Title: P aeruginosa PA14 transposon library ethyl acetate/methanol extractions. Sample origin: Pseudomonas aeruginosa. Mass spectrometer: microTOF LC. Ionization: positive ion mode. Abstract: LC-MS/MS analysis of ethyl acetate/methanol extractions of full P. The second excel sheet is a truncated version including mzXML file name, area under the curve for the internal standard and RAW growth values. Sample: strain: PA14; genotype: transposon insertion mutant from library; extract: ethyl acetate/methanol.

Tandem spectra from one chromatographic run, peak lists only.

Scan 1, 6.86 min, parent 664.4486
Product m/z = 163.098 221.134 89.060 188.093 317.682 166.091 133.088 260.168 135.118 203.128
int = 10000 10000 8205 8005 7799 7600 7001 6802 6602 6403

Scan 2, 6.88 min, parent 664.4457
Product m/z = 664.437 166.092 177.112 260.159 188.104 564.405 307.004 447.293 130.047 272.211
int = 10000 3486 1987 1804 1406 1254 1193 1132 1071 1071

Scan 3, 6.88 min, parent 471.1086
Product m/z = 172.113 174.111 471.103 116.054 264.713 173.118 147.116 187.149 263.046 273.074
int = 10000 2111 1869 1626 1488 1315 1281 1281 1211 1177

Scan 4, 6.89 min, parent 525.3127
Product m/z = 525.313 275.119 522.598 183.065 523.602 247.176 229.158 230.163 268.125 357.182
int = 10000 3210 1772 1639 1438 1338 1305 936 936 903

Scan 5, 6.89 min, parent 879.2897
Product m/z = 471.105 473.101 172.116 472.106 474.103 116.055 286.035 475.095 173.122 128.146
int = 10000 5127 3120 2097 1071 608 471 223 218 155

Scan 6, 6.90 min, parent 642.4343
Product m/z = 642.428 463.766 279.079 255.227 188.110 181.087 161.135 150.053 639.898 333.187
int = 10000 1102 1019 909 882 854 826 799 799 771

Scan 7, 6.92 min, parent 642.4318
Product m/z = 642.425 144.076 172.114 89.060 177.108 188.101 116.053 90.061 368.277 456.451
int = 10000 1709 1049 1029 874 757 738 718 679 641

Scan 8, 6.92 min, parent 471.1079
Product m/z = 172.115 116.051 469.368 128.142 233.160 286.027 117.058 147.078 173.119 130.068
int = 10000 4187 2192 1453 961 862 837 788 788 714

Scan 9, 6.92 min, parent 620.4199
Product m/z = 620.411 178.114 85.099 286.172 144.071 296.189 364.726 254.118 288.181 283.108
int = 10000 593 561 416 405 374 364 343 343 333

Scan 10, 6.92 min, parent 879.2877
Product m/z = 471.103 473.100 172.114 472.104 474.101 116.054 286.030 128.148 286.184 173.116
int = 10000 5640 3655 3079 1370 738 477 420 303 227

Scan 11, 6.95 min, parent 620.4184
Product m/z = 265.138 175.090 366.213 446.254 372.361 465.249 588.397 315.176 166.095 144.074
int = 10000 8961 7706 7706 7294 7294 7294 7085 6876 6667

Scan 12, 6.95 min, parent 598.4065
Product m/z = 598.398 596.291 322.655 380.237 513.428 260.169 172.117 144.082 287.143 288.187
int = 10000 429 403 376 358 349 322 313 304 295

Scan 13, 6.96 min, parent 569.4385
Product m/z = 363.268 569.437 157.097 307.204 364.281 219.174 513.376 142.081 308.204 251.144
int = 10000 9043 8359 4031 3611 2986 2805 2418 2150 1791

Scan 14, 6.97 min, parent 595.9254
Product m/z = 166.090 260.166 145.075 563.980 377.211 334.182 493.832 144.078 171.065 573.450
int = 10000 5424 4786 4466 4149 3721 3721 3403 3403 3403

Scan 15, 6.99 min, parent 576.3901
Product m/z = 576.381 116.018 543.266 347.181 445.205 242.985 544.270 177.111 446.201 537.308
int = 10000 2349 2045 1425 1187 1016 884 871 805 778

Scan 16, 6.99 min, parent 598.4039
Product m/z = 596.291 598.399 497.283 470.364 89.060 557.987 260.148 498.336 352.140 556.181
int = 10000 6880 932 609 466 466 448 448 430 412

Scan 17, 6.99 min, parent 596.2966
Product m/z = 596.290 497.273 377.223 552.490 182.100 227.203 334.194 556.196 441.059 139.111
int = 10000 861 806 806 778 750 750 750 722 695

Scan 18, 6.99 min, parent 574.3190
Product m/z = 543.274 116.018 259.165 347.171 445.196 348.180 368.150 488.211 109.102 487.186
int = 10000 9136 7915 6475 6401 3740 3669 3381 3093 3093

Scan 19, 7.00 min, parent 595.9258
Product m/z = 497.283 144.078 555.190 241.091 199.079 481.250 463.244 577.517 154.022
int = 10000 6277 5882 4903 4706 4512 4315 4315 3727

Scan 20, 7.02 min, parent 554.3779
Product m/z = 554.372 551.627 550.622 552.635 83.083 144.078 298.352 505.315 71.051 377.217
int = 10000 3862 1175 536 470 440 385 356 277 241

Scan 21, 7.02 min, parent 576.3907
Product m/z = 576.387 537.316 177.111 573.427 543.268 368.131 445.182 456.928 239.076 563.148
int = 10000 2003 1129 1016 889 691 592 564 536 522

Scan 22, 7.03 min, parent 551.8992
Product m/z = 298.347 144.071 296.328 299.362 287.187 440.243 332.216 226.244 340.328 421.247
int = 10000 3528 2988 2200 1909 1618 1577 1453 1411 1411

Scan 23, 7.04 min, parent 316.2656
Product m/z = 260.059 314.213 301.238 300.236 198.091 262.051 164.020 174.042 175.069 197.091
int = 10000 5493 2051 1671 1469 1443 1240 1240 1190 1140

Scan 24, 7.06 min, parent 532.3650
Product m/z = 529.431 188.101 287.143 199.097 334.206 208.146 173.080 231.218 399.377 133.091
int = 10000 5810 5271 5000 4864 4729 4457 4457 4326 4190

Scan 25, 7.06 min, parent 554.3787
Product m/z = 551.629 550.622 552.630 288.189 306.144 309.174 296.332 229.162 260.179 539.502
int = 10000 5938 2322 938 893 893 848 804 759 759

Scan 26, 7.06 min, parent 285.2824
Product m/z = 186.056 175.062 188.071 147.068 187.059 174.058 176.069 146.068 202.085 177.111
int = 10000 9966 4062 2812 2673 2153 2118 1805 1389 1354

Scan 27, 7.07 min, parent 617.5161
Product m/z = 329.241 615.510 330.252 391.241 238.101 575.191 181.043 130.158 337.265 363.230
int = 10000 6186 5473 4284 4166 4166 4045 3809 3809 3809

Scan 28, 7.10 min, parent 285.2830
Product m/z = 186.056 188.072 175.062 189.073 174.060 172.075 187.062 147.065 146.059 176.064
int = 10000 5103 4221 1729 1458 1322 1204 949 814 779

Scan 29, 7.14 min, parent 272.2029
Product m/z = 272.200 159.072 172.077 184.075 175.064 270.182 185.086 160.085 229.168 188.061
int = 10000 3098 2625 2625 2336 2074 1680 945 945 919

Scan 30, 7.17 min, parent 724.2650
Product m/z = 683.231 684.241 685.228 667.197 415.122 686.237 669.192 335.022 627.187 330.280
int = 10000 4456 2849 1940 1198 1187 909 721 676 643

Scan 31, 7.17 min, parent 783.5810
Product m/z = 393.297 413.264 394.301 414.267 301.141 395.298 391.282 281.174 189.015 415.277
int = 10000 6016 2349 1006 499 496 484 365 202 143

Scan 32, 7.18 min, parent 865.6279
Product m/z = 865.619 495.301 472.349 496.280 413.258 483.408 245.206 474.351 288.187 393.298
int = 10000 2710 1190 1190 1140 988 962 937 911 886

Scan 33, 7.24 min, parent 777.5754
Product m/z = 288.194 286.179 777.573 287.187 439.301 289.204 440.430 555.280 435.321 290.165
int = 10000 7178 7031 2133 1527 1210 1066 894 864 836

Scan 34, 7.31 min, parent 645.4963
Product m/z = 645.498 474.183 308.157 562.456 257.136 386.242 471.089 156.134 316.232 202.186
int = 10000 1093 1044 922 850 825 825 679 679 656

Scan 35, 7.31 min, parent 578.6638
Product m/z = 578.662 298.342 326.383 576.877 535.329 227.070 558.442 185.115 211.082 326.204
int = 10000 1276 1100 877 542 494 494 479 479 479

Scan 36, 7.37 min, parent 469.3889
Product m/z = 469.385 172.114 286.037 270.247 116.057 466.537 278.096 173.118 368.351 214.129
int = 10000 1459 497 451 334 243 182 142 142 137

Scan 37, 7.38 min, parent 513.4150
Product m/z = 513.414 172.115 116.053 511.416 315.041 346.138 426.800 330.245 396.213 268.021
int = 10000 2913 2771 1331 1259 1223 1079 971 935 899

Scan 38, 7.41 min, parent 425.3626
Product m/z = 423.326 407.290 396.466 173.089 309.296 324.318 171.825 368.266 142.066 319.310
int = 10000 2065 436 369 349 330 320 320 301 301

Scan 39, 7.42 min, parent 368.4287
Product m/z = 268.251 324.318 282.122 284.289 159.070 169.170 212.092 348.312 251.868 352.404
int = 10000 4674 4456 2826 2609 2609 2609 2609 2391 2174

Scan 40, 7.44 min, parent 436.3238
Product m/z = 436.321 380.267 406.279 148.117 330.954 434.362 352.231 239.177 433.367 258.037
int = 10000 1832 481 379 348 317 307 287 287 276

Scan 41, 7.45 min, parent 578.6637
Product m/z = 578.665 497.283 298.363 326.373 535.319 297.323 102.127 557.465 172.119 398.210
int = 10000 1614 1047 959 610 596 552 552 538 509

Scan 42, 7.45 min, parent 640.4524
Product m/z = 640.453 438.195 456.482 290.276 123.100 83.083 173.082 231.201 258.150 427.317
int = 10000 1125 1063 1031 1000 969 969 938 938 938

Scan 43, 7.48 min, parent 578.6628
Product m/z = 578.662 497.278 498.283 363.164 539.336 441.227 298.345 575.401 326.386 307.106
int = 10000 6758 2000 1560 1560 1400 1240 1240 1120 1100

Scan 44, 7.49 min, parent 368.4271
Product m/z = 368.427 284.296 206.789 285.301 324.324 102.088 200.170 216.187 200.973
int = 10000 2515 1375 1316 936 789 731 731 643

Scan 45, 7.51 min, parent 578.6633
Product m/z = 578.660 298.354 299.346 216.046 575.409 326.382 503.325 261.147 421.156 497.280
int = 10000 876 782 735 720 610 563 516 454 454

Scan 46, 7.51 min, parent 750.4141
Product m/z = 709.381 711.381 710.389 521.228 712.380 290.187 322.197 425.273 286.190 122.097
int = 10000 8179 4990 779 779 690 637 637 584 566

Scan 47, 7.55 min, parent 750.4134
Product m/z = 709.368 711.374 710.378 712.367 286.181 693.349 709.719 131.102 387.197 637.379
int = 10000 5425 4387 2058 1479 1394 681 629 612 612

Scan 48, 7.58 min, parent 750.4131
Product m/z = 709.374 710.373 711.371 712.375 693.352 225.160 356.277 523.409 695.341 351.068
int = 10000 7964 3721 1658 1038 566 526 512 485 472

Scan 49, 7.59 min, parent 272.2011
Product m/z = 272.198 159.071 270.186 184.072 172.071 175.063 185.073 209.065 188.064 166.057
int = 10000 4187 3867 2142 1355 1182 1059 764 665 640

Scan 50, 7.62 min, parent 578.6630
Product m/z = 578.658 326.374 258.148 130.170 296.332 298.342 299.357 399.186 576.882 182.074
int = 10000 798 729 712 712 660 538 521 521 504

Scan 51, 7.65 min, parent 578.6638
Product m/z = 578.660 575.418 326.382 130.163 576.391 299.350 353.218 298.343 383.326 286.183
int = 10000 1533 648 636 598 536 474 424 374 349

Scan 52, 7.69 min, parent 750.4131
Product m/z = 709.383 710.384 711.383 712.387 693.358 694.340 260.171 631.428 693.158 240.044
int = 10000 3970 3513 1427 1238 727 660 565 538 498

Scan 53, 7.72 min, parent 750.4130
Product m/z = 709.381 710.390 711.386 712.384 693.354 631.425 582.268 695.354 581.311 489.172
int = 10000 4456 4429 1550 986 644 591 539 499 473

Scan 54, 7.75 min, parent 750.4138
Product m/z = 709.381 711.382 710.386 693.357 712.388 695.342 694.342 164.004 581.293 653.320
int = 10000 4180 3701 1626 1001 522 442 353 258 258

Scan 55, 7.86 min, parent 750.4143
Product m/z = 709.377 711.372 710.376 581.286 694.336 580.257 693.360 712.393 477.332 583.350
int = 10000 4304 3811 1242 663 652 642 442 432 410

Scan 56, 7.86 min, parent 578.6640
Product m/z = 298.337 576.398 326.372 300.194 393.360 214.053 575.442 576.596 251.260 291.207
int = 10000 6617 5386 4926 4462 4001 3540 3540 3386 3231

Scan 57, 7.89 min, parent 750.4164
Product m/z = 709.378 710.381 711.373 712.376 581.283 580.279 693.345 582.271 694.358 747.506
int = 10000 4541 3699 1664 1526 1487 1194 1076 1057 881

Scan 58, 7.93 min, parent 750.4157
Product m/z = 709.379 710.379 711.374 546.286 581.290 747.517 582.275 561.831 548.308 269.106
int = 10000 3928 3643 1126 1016 1016 817 773 751 706

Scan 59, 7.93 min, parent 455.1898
Product m/z = 455.184 316.172 212.137 399.402 301.311 453.292 415.263 453.397 247.175 453.513
int = 10000 1100 1006 1006 975 975 944 755 692 629

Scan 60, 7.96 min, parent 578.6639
Product m/z = 578.658 326.376 327.368 298.339 187.114 116.142 576.383 309.253 123.099 286.180
int = 10000 745 745 650 618 602 491 475 444 444
